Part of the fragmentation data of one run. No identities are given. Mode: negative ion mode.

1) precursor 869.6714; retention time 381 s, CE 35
89.0245[0.357];112.9852[0.508];281.2494[0.385];283.2632[0.400];
305.2483[0.808];307.2633[0.381];795.6382[1.000];796.6274[0.745];
797.6129[0.308];798.6025[0.885]

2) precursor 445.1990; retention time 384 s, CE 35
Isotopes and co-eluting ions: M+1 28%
59.0142[1.000];61.9906[0.073];141.0122[0.052];149.0002[0.136];
201.0264[0.147];217.0019[0.057];283.2586[0.045];355.1672[0.409];
356.1758[0.096];385.1939[0.053]

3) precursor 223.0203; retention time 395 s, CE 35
59.0147[1.000];59.0776[0.042];60.0169[0.028];68.9979[0.032]

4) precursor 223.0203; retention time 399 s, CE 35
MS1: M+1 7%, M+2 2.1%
59.0145[1.000]

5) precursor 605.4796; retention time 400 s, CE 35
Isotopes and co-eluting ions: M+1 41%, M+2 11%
59.0146[1.000];59.0782[0.041];60.0193[0.029];217.0030[0.027];
221.1532[0.079]

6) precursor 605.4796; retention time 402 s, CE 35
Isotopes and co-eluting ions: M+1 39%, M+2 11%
59.0141[1.000];59.0739[0.044];60.0198[0.037];141.0201[0.063];
216.9990[0.051];221.1532[0.035];265.1439[0.025];281.2668[0.022];
324.2844[0.029];327.2916[0.024]

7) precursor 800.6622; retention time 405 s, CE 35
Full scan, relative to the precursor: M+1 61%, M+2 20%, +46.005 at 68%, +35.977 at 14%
59.0147[0.724];71.0141[0.248];89.0235[1.000];101.0255[0.293];
113.0272[0.179];119.0337[0.446];281.2480[0.289];303.2332[0.146];
394.3687[0.159];638.6033[0.234]

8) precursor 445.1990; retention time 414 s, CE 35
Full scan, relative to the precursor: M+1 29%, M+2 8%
59.0139[1.000];59.0777[0.059];60.0168[0.043];61.9898[0.077];
149.0026[0.050];201.0262[0.104];205.1585[0.049];217.0052[0.047];
355.1720[0.187];385.1766[0.047]

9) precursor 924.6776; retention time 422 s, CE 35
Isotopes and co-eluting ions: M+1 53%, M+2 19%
59.0145[0.260];112.9853[0.174];116.9725[0.045];119.0374[0.061];
141.0170[1.000];141.1164[0.041];141.1470[0.024];142.0194[0.049];
782.6477[0.053];783.6526[0.049]

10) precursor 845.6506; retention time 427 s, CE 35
59.0167[0.202];61.9884[1.000];89.0241[0.467];119.0348[0.353];
141.0156[0.142];438.3957[0.288];439.3964[0.259];771.6316[0.261];
772.5975[0.130];809.6636[0.127]

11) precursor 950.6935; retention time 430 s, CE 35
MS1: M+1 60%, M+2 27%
59.0151[0.288];112.9851[0.028];141.0171[1.000];141.1363[0.029];
142.0230[0.044];143.9973[0.027];375.9872[0.037];398.9507[0.029];
808.6685[0.090];809.6699[0.061]

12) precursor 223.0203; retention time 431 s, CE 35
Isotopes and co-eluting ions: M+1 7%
59.0148[1.000];60.0175[0.023]

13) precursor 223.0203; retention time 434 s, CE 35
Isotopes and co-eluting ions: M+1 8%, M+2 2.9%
59.0143[1.000];68.9954[0.020]

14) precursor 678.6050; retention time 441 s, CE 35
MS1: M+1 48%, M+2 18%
59.0139[1.000];61.9892[0.389];237.2255[0.174];263.2387[0.202];
336.3233[0.191];362.3428[0.681];363.3411[0.206];588.5752[0.165];
618.5794[0.991];619.5856[0.463]

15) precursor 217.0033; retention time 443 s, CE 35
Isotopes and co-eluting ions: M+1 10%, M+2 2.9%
59.0146[1.000];59.0759[0.044];60.0180[0.026];112.9949[0.031];
119.0347[0.068]

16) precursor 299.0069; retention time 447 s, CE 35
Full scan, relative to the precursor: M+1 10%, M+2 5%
59.0146[1.000];59.0756[0.038];60.0183[0.025];112.9905[0.028];
114.9666[0.026];119.0360[0.061];129.0224[0.036];156.9794[0.072];
173.0124[0.069]

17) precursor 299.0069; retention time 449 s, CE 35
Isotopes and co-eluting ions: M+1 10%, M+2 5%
59.0148[1.000];59.0775[0.051];60.0179[0.029];119.0364[0.044];
156.9822[0.120];173.0111[0.029]

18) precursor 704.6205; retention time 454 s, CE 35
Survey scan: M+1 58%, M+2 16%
59.0145[0.544];61.9888[0.415];112.9872[0.178];261.2228[0.148];
388.3597[0.301];390.3746[0.497];391.3755[0.208];644.5951[1.000];
645.6002[0.620];646.6028[0.138]

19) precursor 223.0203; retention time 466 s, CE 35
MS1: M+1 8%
59.0144[1.000]

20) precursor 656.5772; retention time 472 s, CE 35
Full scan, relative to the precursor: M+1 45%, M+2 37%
59.0140[0.429];141.0182[0.368];217.0023[1.000];243.0094[0.285];
248.9614[0.579];268.9905[0.350];334.9697[0.285];389.8106[0.417];
484.8437[0.291];620.5836[0.398]

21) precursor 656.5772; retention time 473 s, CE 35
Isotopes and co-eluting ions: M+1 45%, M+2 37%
83.0513[0.397];127.0009[0.365];154.9768[0.988];187.0020[0.302];
244.9739[0.305];246.9717[0.289];247.0102[0.527];248.9613[1.000];
268.9898[0.386];364.3574[0.293]

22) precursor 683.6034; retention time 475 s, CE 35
59.0151[0.040];61.9894[1.000];62.0489[0.038];192.9599[0.031];
217.0026[0.043];274.9631[0.022];321.3173[0.022];436.6795[0.026];
623.6051[0.061]

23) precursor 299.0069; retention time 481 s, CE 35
59.0140[1.000];59.0790[0.037];60.0186[0.041];112.9889[0.030];
119.0418[0.036];129.0241[0.039];141.0200[0.029];156.9824[0.105];
173.0123[0.023]

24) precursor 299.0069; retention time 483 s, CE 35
59.0142[1.000];59.0772[0.042];60.0169[0.039];61.9894[0.025];
112.9898[0.032];119.0341[0.050];156.9812[0.133];173.0116[0.036]

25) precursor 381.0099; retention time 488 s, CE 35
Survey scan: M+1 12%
59.0146[1.000];59.0759[0.039];60.0181[0.061];89.0282[0.028];
96.9572[0.042];119.0344[0.038];156.9812[0.133];173.0126[0.243];
174.0171[0.034];217.0028[0.224]

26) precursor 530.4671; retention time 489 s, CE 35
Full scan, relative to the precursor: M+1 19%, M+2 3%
59.0156[0.086];141.0202[0.044];173.0139[0.045];202.9850[0.137];
203.0388[0.049];217.0005[0.302];223.0216[0.034];268.2713[0.029];
270.2935[0.045];530.4653[1.000]

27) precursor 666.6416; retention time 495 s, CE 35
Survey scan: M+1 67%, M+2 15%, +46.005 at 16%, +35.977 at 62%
141.0172[0.354];176.9891[0.490];258.9911[1.000];267.2291[0.432];
340.9920[0.353];366.3736[0.440];367.3557[0.404];410.3987[0.918];
422.3946[0.582];666.6341[0.658]

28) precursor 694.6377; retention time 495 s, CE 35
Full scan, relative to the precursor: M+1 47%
59.0148[0.756];61.9873[0.251];237.2200[0.131];353.3463[0.155];
378.3766[0.488];392.3865[0.159];604.6016[0.176];634.6124[1.000];
635.6179[0.544];636.6251[0.140]

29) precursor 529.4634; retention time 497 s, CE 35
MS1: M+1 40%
59.0132[0.039];118.9688[0.020];141.0161[0.107];141.0511[0.026];
202.9884[0.086];217.0020[0.120];267.2678[0.115];269.2848[0.100];
283.1472[0.021];529.4604[1.000]

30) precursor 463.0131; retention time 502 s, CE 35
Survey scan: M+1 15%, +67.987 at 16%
59.0141[0.613];61.9864[0.041];112.9851[0.039];141.0161[0.171];
156.9879[0.035];158.9838[0.038];173.0128[0.359];217.0024[1.000];
217.1209[0.041];218.0010[0.061]

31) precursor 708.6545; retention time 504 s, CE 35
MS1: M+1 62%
59.0147[0.771];61.9897[0.254];217.0035[0.702];263.2372[0.206];
299.0050[0.283];392.3880[0.444];393.3924[0.189];648.6303[1.000];
649.6313[0.638];650.6301[0.175]

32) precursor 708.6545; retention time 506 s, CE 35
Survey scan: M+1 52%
59.0146[0.575];61.9890[0.240];217.0040[0.503];237.2230[0.132];
299.0071[0.166];392.3883[0.500];393.3910[0.155];648.6277[1.000];
649.6310[0.616];650.6350[0.131]

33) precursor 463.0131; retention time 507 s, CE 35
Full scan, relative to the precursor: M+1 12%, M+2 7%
59.0145[0.562];59.0765[0.023];96.9624[0.025];141.0163[0.072];
156.9822[0.055];173.0144[0.129];217.0029[1.000];217.1219[0.045];
218.0072[0.096];219.0067[0.029]

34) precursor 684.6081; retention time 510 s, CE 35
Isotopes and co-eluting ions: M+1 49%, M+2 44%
61.9914[0.312];126.9984[0.195];141.0144[1.000];192.9614[0.316];
217.0001[0.651];258.9913[0.304];274.9589[0.243];276.9478[0.213];
299.0150[0.185];359.0184[0.413]

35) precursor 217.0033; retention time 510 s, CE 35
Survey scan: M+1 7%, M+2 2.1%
59.0147[1.000];59.0785[0.046];97.9689[0.024];112.9888[0.028];
119.0379[0.035];141.0166[0.025]

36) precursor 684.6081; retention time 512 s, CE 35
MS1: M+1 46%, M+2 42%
59.0123[0.200];119.0335[0.261];127.0031[0.371];141.0166[0.432];
192.9607[0.296];217.0023[1.000];258.9871[0.209];274.9589[0.209];
340.9953[0.481];344.2078[0.170]

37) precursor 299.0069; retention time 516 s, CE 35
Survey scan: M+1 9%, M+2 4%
59.0146[1.000];60.0197[0.050];119.0378[0.051];141.0150[0.027];
156.9799[0.161];173.0106[0.047]

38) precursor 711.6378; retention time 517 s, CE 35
59.0147[0.133];61.9887[1.000];62.0532[0.072];141.0163[0.878];
141.0980[0.041];217.0031[0.078];223.0188[0.155];305.0195[0.107];
366.3749[0.054];651.6426[0.134]

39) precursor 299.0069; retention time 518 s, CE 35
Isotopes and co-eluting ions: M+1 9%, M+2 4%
59.0148[1.000];59.0787[0.043];60.0162[0.024];119.0358[0.048];
129.0237[0.034];156.9808[0.171];173.0163[0.040]

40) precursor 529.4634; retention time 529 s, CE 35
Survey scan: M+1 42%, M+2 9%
59.0151[0.131];116.9700[0.053];118.9700[0.062];141.0166[0.235];
201.0236[0.154];202.0251[0.072];202.9874[0.216];217.0026[0.359];
267.2749[0.092];529.4593[1.000]

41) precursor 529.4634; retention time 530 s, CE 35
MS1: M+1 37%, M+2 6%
59.0141[0.136];118.9683[0.066];141.0153[0.108];201.0222[0.107];
202.9884[0.220];203.0264[0.060];217.0020[0.457];267.2661[0.175];
269.2845[0.071];529.4615[1.000]

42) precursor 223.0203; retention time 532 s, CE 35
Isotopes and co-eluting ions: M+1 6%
59.0147[1.000];141.0163[0.022]

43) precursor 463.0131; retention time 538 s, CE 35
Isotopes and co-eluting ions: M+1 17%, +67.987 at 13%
59.0147[0.641];59.0545[0.062];59.0766[0.027];141.0171[0.124];
156.9785[0.057];173.0140[0.234];217.0027[1.000];217.1230[0.040];
218.0074[0.070];219.0059[0.028]

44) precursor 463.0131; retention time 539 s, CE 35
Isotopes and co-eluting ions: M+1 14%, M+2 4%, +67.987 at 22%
59.0143[0.695];59.0679[0.030];141.0176[0.090];156.9842[0.026];
173.0122[0.283];174.0158[0.036];217.0033[1.000];217.1748[0.024];
218.0070[0.074];405.2845[0.026]

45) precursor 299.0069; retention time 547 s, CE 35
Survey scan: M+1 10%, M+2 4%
59.0144[1.000];59.0780[0.043];60.0166[0.061];112.9884[0.033];
119.0341[0.029];141.0188[0.050];156.9825[0.170];158.9779[0.026];
173.0152[0.045]

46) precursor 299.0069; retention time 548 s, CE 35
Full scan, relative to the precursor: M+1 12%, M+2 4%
59.0147[1.000];59.0772[0.041];60.0170[0.038];112.9892[0.066];
119.0373[0.049];141.0162[0.029];156.9806[0.109];173.0110[0.055]

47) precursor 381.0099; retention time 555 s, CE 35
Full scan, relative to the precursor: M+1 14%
59.0141[1.000];60.0205[0.026];96.9589[0.041];141.0170[0.027];
156.9826[0.132];173.0133[0.285];173.0999[0.027];174.0126[0.025];
217.0028[0.224];218.0008[0.026]

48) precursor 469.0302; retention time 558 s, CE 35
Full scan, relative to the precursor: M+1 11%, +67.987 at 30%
59.0148[0.826];60.0167[0.037];141.0168[1.000];141.1421[0.032];
142.0192[0.049];145.1298[0.024];217.0052[0.022]

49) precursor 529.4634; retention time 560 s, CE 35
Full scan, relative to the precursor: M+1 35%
59.0157[0.098];61.9871[0.058];118.9693[0.069];141.0171[0.203];
201.0251[0.138];202.0244[0.070];202.9878[0.204];217.0023[0.421];
267.2698[0.137];529.4604[1.000]

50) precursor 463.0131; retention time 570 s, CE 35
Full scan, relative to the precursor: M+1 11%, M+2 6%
59.0146[0.623];59.0741[0.029];60.0195[0.043];96.9577[0.036];
141.0145[0.055];156.9828[0.048];173.0118[0.198];217.0034[1.000];
218.0070[0.082];219.0029[0.031]

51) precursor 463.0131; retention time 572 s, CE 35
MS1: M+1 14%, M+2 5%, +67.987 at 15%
59.0148[0.574];59.0591[0.039];141.0130[0.037];142.0496[0.028];
173.0118[0.250];174.0139[0.025];217.0032[1.000];217.1245[0.041];
218.0064[0.079];219.0116[0.036]

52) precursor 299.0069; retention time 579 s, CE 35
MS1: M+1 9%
59.0144[1.000];59.0795[0.038];60.0161[0.044];112.9915[0.020];
119.0355[0.067];141.0170[0.069];156.9818[0.125];173.0160[0.028]

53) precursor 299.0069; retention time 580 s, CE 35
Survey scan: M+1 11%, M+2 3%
59.0145[1.000];59.0776[0.048];60.0175[0.040];119.0386[0.051];
141.0172[0.056];156.9825[0.129];157.0250[0.032];173.0172[0.040]

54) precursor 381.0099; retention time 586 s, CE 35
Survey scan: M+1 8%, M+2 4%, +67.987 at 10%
59.0147[1.000];59.0758[0.053];61.9863[0.036];96.9586[0.038];
100.0384[0.025];141.0164[0.099];156.9808[0.142];173.0131[0.240];
217.0037[0.251];218.0071[0.033]

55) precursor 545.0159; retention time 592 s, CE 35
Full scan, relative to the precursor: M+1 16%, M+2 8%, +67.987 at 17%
59.0151[0.071];141.0152[0.051];173.0150[0.069];217.0021[1.000];
217.1156[0.045];217.1682[0.021];218.0086[0.073]

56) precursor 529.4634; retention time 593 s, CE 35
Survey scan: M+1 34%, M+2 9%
59.0157[0.145];100.9333[0.050];118.9701[0.084];141.0166[0.125];
201.0265[0.195];202.0248[0.055];202.9893[0.267];217.0034[0.531];
267.2693[0.113];529.4603[1.000]

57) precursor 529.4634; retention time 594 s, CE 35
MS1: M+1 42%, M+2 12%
59.0145[0.203];118.9697[0.154];141.0178[0.212];201.0236[0.201];
202.0218[0.080];202.9875[0.349];217.0012[0.654];267.2731[0.138];
282.9419[0.062];529.4583[1.000]

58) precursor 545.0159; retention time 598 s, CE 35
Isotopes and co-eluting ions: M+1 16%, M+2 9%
59.0140[0.087];119.0350[0.024];141.0162[0.041];173.0121[0.033];
217.0027[1.000];217.1263[0.038];217.1683[0.020];218.0069[0.060];
219.0018[0.023]

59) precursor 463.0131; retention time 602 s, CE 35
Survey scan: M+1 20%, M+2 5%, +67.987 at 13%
59.0147[0.618];59.0743[0.032];119.0377[0.036];141.0174[0.086];
156.9837[0.034];173.0137[0.204];217.0034[1.000];217.1305[0.044];
218.0072[0.153];219.0036[0.031]

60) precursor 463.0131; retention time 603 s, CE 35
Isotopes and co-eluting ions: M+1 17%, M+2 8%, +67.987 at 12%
59.0141[0.729];61.9914[0.026];141.0150[0.069];156.9830[0.031];
173.0126[0.305];174.0205[0.026];217.0033[1.000];217.1831[0.025];
218.0060[0.099];218.9984[0.030]

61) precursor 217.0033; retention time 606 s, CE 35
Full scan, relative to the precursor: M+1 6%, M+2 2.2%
59.0148[1.000];59.0744[0.037];60.0191[0.027];112.9936[0.035];
119.0357[0.053];141.0187[0.028]

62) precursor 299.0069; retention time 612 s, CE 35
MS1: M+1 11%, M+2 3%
59.0144[1.000];59.0779[0.042];60.0177[0.035];119.0370[0.040];
141.0168[0.044];156.9832[0.151];173.0122[0.043]

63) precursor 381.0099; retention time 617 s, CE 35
59.0143[1.000];59.0735[0.037];60.0155[0.033];141.0171[0.115];
156.9837[0.094];173.0141[0.307];174.0157[0.031];217.0031[0.254];
218.0080[0.030];219.0058[0.042]

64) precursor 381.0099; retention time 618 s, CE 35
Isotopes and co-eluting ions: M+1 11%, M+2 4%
59.0148[1.000];59.0725[0.045];60.0188[0.028];141.0191[0.035];
156.9823[0.136];158.9751[0.027];173.0128[0.378];174.0184[0.051];
191.0571[0.022];217.0031[0.239]

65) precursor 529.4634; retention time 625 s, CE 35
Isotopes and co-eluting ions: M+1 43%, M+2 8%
59.0131[0.187];118.9702[0.080];119.0408[0.058];141.0203[0.332];
158.9959[0.062];201.0267[0.150];202.9901[0.391];217.0036[0.618];
267.2685[0.076];529.4631[1.000]

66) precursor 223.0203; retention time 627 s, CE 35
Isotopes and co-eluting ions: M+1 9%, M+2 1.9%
59.0144[1.000];60.0186[0.026]

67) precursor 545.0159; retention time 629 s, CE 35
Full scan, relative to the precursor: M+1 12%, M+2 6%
59.0152[0.069];141.0156[0.030];173.0135[0.077];217.0026[1.000];
217.1226[0.037];217.1672[0.021];218.0075[0.078];219.0070[0.032];
219.9794[0.033]

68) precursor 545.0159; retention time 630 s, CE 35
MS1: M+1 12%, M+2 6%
59.0140[0.070];173.0123[0.075];217.0028[1.000];217.1200[0.044];
217.1614[0.022];218.0054[0.091];219.0071[0.023]

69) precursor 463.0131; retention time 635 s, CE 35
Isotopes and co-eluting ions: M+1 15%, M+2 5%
59.0147[0.568];59.0762[0.026];61.9874[0.029];142.0511[0.026];
156.9817[0.025];173.0132[0.234];217.0028[1.000];217.1221[0.050];
218.0053[0.067];405.2863[0.035]

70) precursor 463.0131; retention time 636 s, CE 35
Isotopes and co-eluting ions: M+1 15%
59.0140[0.657];59.0767[0.028];118.9739[0.021];141.0173[0.047];
156.9828[0.048];173.0125[0.235];217.0029[1.000];217.1611[0.024];
218.0072[0.066];405.2860[0.044]

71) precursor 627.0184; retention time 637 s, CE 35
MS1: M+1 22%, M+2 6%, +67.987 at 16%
59.0152[0.024];141.0161[0.032];217.0032[1.000];217.1733[0.024];
218.0063[0.077];219.0032[0.023];299.0051[0.084]

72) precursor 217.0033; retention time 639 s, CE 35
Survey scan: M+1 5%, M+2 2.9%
59.0146[1.000];59.0740[0.047];60.0166[0.041];97.9663[0.030];
112.9939[0.046];119.0355[0.059];141.0136[0.029]

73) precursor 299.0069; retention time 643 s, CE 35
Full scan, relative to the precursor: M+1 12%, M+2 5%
59.0146[1.000];59.0811[0.039];60.0199[0.030];112.9896[0.037];
119.0368[0.042];141.0135[0.034];156.9824[0.113];173.0110[0.055]

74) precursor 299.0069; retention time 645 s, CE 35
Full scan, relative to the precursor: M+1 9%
59.0144[1.000];59.0753[0.044];60.0172[0.060];61.9888[0.029];
112.9924[0.032];119.0369[0.046];156.9824[0.129];157.9837[0.025];
173.0149[0.048]

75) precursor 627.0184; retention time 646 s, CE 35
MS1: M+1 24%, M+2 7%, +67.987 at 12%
59.0142[0.021];217.0031[1.000];217.1227[0.038];217.1633[0.024];
218.0069[0.083];219.0107[0.025];299.0041[0.062];299.0400[0.025]

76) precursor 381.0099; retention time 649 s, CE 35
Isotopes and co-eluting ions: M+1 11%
59.0145[1.000];59.0809[0.040];60.0187[0.045];96.9585[0.040];
119.0351[0.025];141.0186[0.071];156.9819[0.116];173.0135[0.274];
191.0543[0.030];217.0026[0.232]

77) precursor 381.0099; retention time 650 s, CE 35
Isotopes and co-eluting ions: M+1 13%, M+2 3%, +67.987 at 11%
59.0144[1.000];60.0174[0.034];96.9611[0.028];119.0324[0.024];
141.0166[0.037];156.9813[0.095];157.9815[0.024];173.0131[0.266];
174.0120[0.038];217.0044[0.189]

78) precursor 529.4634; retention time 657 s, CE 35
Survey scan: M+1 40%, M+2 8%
59.0146[0.238];118.9666[0.177];141.0171[0.272];158.9949[0.066];
201.0247[0.236];202.0288[0.084];202.9940[0.223];217.0029[0.391];
267.2672[0.086];529.4601[1.000]

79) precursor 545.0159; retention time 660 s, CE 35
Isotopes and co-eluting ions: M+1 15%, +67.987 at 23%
59.0146[0.087];141.0152[0.032];173.0121[0.033];217.0021[1.000];
217.1227[0.041];217.1596[0.020];218.0057[0.079];219.0036[0.023]

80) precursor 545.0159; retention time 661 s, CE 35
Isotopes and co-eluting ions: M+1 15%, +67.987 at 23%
59.0140[0.094];173.0112[0.090];217.0024[1.000];217.1148[0.040];
217.1573[0.031];218.0052[0.078];219.0009[0.028]

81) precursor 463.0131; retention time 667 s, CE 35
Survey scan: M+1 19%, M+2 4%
59.0145[0.679];59.0534[0.055];61.9883[0.037];141.0160[0.082];
156.9868[0.038];173.0133[0.244];217.0033[1.000];217.1196[0.037];
218.0047[0.094];219.0038[0.039]

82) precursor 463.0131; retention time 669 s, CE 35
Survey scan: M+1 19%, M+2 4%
59.0146[0.702];96.9610[0.030];156.9832[0.050];173.0123[0.317];
217.0024[1.000];217.1196[0.047];218.0058[0.094];219.0034[0.026];
387.2766[0.035];405.2842[0.057]

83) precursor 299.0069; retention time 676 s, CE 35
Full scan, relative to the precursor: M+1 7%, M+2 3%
59.0147[1.000];59.0620[0.057];60.0186[0.033];112.9906[0.048];
119.0336[0.058];129.0229[0.026];141.0166[0.035];156.9823[0.130];
173.0125[0.049]

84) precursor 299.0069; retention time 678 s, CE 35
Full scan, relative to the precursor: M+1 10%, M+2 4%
59.0147[1.000];60.0177[0.030];112.9924[0.024];119.0341[0.049];
156.9830[0.119];173.0147[0.043]

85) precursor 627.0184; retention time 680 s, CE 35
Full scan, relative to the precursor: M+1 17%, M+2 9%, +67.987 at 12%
59.0139[0.033];217.0034[1.000];217.1276[0.041];218.0052[0.094];
219.0059[0.021];219.9736[0.029];299.0048[0.068]

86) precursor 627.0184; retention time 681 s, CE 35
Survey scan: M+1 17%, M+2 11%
59.0156[0.032];141.0154[0.032];217.0027[1.000];217.1628[0.021];
218.0043[0.080];219.0045[0.029];299.0059[0.095]

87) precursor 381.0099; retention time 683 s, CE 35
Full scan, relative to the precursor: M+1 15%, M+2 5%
59.0143[1.000];59.0750[0.046];60.0191[0.040];61.9875[0.024];
156.9810[0.161];173.0128[0.287];174.0141[0.038];217.0031[0.227]

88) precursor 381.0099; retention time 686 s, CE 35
59.0146[1.000];60.0170[0.030];61.9894[0.064];141.0132[0.024];
156.9822[0.136];173.0130[0.284];174.0172[0.020];191.0545[0.033];
217.0029[0.331];218.0052[0.034]

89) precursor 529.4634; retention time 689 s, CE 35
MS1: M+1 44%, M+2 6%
59.0161[0.163];116.9736[0.080];118.9690[0.351];119.0348[0.210];
141.0155[0.277];201.0258[0.313];202.9905[0.474];217.0054[0.646];
267.2657[0.109];529.4602[1.000]

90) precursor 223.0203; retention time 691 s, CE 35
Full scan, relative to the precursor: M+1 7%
59.0149[1.000];59.0773[0.041];60.0182[0.029]

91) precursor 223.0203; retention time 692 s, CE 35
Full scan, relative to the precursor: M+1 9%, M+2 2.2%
59.0145[1.000];59.0770[0.044];60.0193[0.028]

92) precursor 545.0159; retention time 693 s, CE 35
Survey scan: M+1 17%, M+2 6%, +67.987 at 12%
59.0146[0.066];173.0121[0.062];217.0025[1.000];218.0069[0.098]

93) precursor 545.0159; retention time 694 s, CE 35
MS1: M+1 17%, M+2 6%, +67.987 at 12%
59.0158[0.069];173.0137[0.061];217.0027[1.000];217.1224[0.042];
217.1605[0.026];218.0065[0.073];219.0060[0.024]

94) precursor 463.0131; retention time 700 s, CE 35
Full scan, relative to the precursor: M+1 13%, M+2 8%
59.0146[0.737];59.0759[0.039];141.0163[0.063];156.9798[0.035];
173.0124[0.265];217.0026[1.000];218.0040[0.083];219.0042[0.038];
387.2705[0.024];405.2817[0.036]

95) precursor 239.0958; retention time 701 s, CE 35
59.0148[1.000];59.0737[0.040];60.0174[0.029];61.9899[0.021];
74.9914[0.058];94.9818[0.028];100.9335[0.134];141.0155[0.021]

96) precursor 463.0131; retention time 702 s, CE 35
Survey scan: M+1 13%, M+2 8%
59.0142[0.668];59.0727[0.029];61.9875[0.052];156.9819[0.044];
173.0122[0.261];174.0142[0.033];217.0027[1.000];217.1207[0.051];
218.0057[0.065];405.2899[0.031]

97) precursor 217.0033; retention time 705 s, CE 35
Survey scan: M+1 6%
59.0148[1.000];59.0782[0.052];112.9941[0.032];119.0353[0.078]

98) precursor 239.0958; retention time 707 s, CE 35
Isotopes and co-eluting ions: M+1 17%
59.0148[1.000];59.0789[0.037];74.9889[0.055];75.0066[0.036];
94.9812[0.037];100.9330[0.111];116.9293[0.024];119.0315[0.026];
149.0059[0.022]

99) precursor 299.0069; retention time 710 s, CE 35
59.0141[1.000];59.0788[0.036];60.0190[0.031];112.9906[0.045];
119.0353[0.039];129.0219[0.022];141.0146[0.045];156.9822[0.113];
173.0143[0.037]

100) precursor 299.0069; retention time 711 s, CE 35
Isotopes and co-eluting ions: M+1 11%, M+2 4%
59.0144[1.000];112.9893[0.038];119.0356[0.060];141.0182[0.022];
156.9825[0.185];157.0491[0.021];173.0130[0.047]

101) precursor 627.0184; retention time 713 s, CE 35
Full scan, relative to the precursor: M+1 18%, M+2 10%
59.0140[0.028];217.0032[1.000];218.0063[0.076];219.0042[0.029];
219.9741[0.025];299.0074[0.078]

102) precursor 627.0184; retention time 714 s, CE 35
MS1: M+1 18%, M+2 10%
59.0164[0.031];173.0139[0.030];217.0026[1.000];217.1256[0.040];
218.0038[0.082];219.0040[0.033];219.9796[0.034];299.0052[0.067]

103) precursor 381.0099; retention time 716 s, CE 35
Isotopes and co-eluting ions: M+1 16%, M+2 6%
59.0149[1.000];60.0165[0.051];61.0195[0.029];141.0182[0.065];
156.9810[0.140];173.0121[0.366];173.0964[0.025];191.0593[0.031];
217.0052[0.237];219.0117[0.024]

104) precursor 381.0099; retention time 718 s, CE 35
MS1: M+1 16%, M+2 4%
59.0145[1.000];60.0161[0.034];61.9917[0.029];96.9578[0.024];
112.9869[0.028];156.9819[0.146];157.9846[0.028];173.0120[0.358];
217.0023[0.311];218.0056[0.032]

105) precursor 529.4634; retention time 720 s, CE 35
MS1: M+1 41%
59.0113[0.140];116.9706[0.104];118.9696[0.225];141.0151[0.458];
201.0272[0.343];202.9835[0.272];203.0122[0.182];217.0018[0.519];
267.2712[0.106];529.4605[1.000]

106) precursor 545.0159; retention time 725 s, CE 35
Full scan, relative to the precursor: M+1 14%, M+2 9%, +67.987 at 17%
59.0139[0.081];141.0149[0.026];173.0148[0.074];217.0034[1.000];
217.1223[0.040];217.1593[0.022];218.0080[0.087];219.0019[0.025]

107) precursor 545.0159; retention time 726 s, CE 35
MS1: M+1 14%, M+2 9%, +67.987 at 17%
59.0142[0.087];141.0140[0.023];173.0106[0.076];217.0026[1.000];
217.1245[0.045];217.1608[0.025];218.0072[0.081];219.0045[0.027]

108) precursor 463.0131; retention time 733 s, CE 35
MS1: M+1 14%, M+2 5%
59.0143[0.740];59.0754[0.035];141.0179[0.067];142.0496[0.033];
156.9835[0.043];173.0138[0.228];217.0028[1.000];217.1211[0.047];
217.1645[0.033];218.0045[0.080]

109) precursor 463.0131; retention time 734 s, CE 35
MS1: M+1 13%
59.0143[0.647];59.0794[0.025];141.0185[0.050];156.9807[0.030];
173.0127[0.203];173.0549[0.039];217.0029[1.000];217.1756[0.022];
218.0065[0.066];219.0075[0.027]

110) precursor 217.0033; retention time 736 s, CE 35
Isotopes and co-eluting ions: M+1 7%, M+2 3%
59.0148[1.000];60.0159[0.044];97.9706[0.027];112.9910[0.035];
119.0379[0.033];141.0158[0.093]

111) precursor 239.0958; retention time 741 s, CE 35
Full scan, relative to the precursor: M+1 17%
59.0147[1.000];59.0802[0.040];60.0185[0.050];74.9920[0.041];
100.9345[0.131];101.9355[0.027];141.0180[0.044]

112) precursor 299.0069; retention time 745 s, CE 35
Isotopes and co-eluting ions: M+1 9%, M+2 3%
59.0147[1.000];119.0356[0.077];156.9822[0.158];173.0125[0.053]

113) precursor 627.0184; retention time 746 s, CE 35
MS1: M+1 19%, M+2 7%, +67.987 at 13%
59.0156[0.022];141.0177[0.034];217.0034[1.000];217.1622[0.021];
218.0074[0.071];219.0054[0.028];219.9800[0.030];299.0065[0.066]

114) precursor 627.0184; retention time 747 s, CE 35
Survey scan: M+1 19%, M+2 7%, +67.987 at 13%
59.0148[0.031];141.0181[0.021];217.0023[1.000];217.1599[0.022];
218.0071[0.059];219.9798[0.023];299.0053[0.072]

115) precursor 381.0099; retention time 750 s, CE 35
59.0141[1.000];59.0780[0.039];60.0154[0.029];61.9884[0.034];
141.0187[0.040];156.9804[0.111];173.0115[0.321];173.0752[0.029];
217.0026[0.215];218.0048[0.036]

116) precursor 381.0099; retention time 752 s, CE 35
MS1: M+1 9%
59.0143[1.000];60.0196[0.025];141.0165[0.061];156.9807[0.130];
173.0137[0.305];174.0157[0.024];191.0547[0.031];217.0030[0.272];
218.0039[0.056];251.1844[0.024]

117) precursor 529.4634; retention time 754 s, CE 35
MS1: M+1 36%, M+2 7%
59.0135[0.125];118.9699[0.285];141.0180[0.259];201.0260[0.279];
202.0280[0.091];202.9872[0.277];203.0180[0.176];217.0021[0.278];
267.2705[0.129];529.4617[1.000]

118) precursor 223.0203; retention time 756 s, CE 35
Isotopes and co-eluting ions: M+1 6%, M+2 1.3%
59.0146[1.000];60.0182[0.031];61.9876[0.023]

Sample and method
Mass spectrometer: Agilent 6530 QTOF
Run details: run type: pooled QC; method: lipidomics, negative mode, reversed phase C18, Agilent 6530 QTOF; material: Blood (serum); chromatography: Reversed phase; Agilent ZORBAX Eclipse Plus C18 (50 x 2.1mm,1.8um); sample source: Serum
Project: A multi-omic census reveals obesity-associated microRNA miR-let-7 as novel instigator of adipose mitochondrial dysfunction and of intergenerational metabolic decline.
Repository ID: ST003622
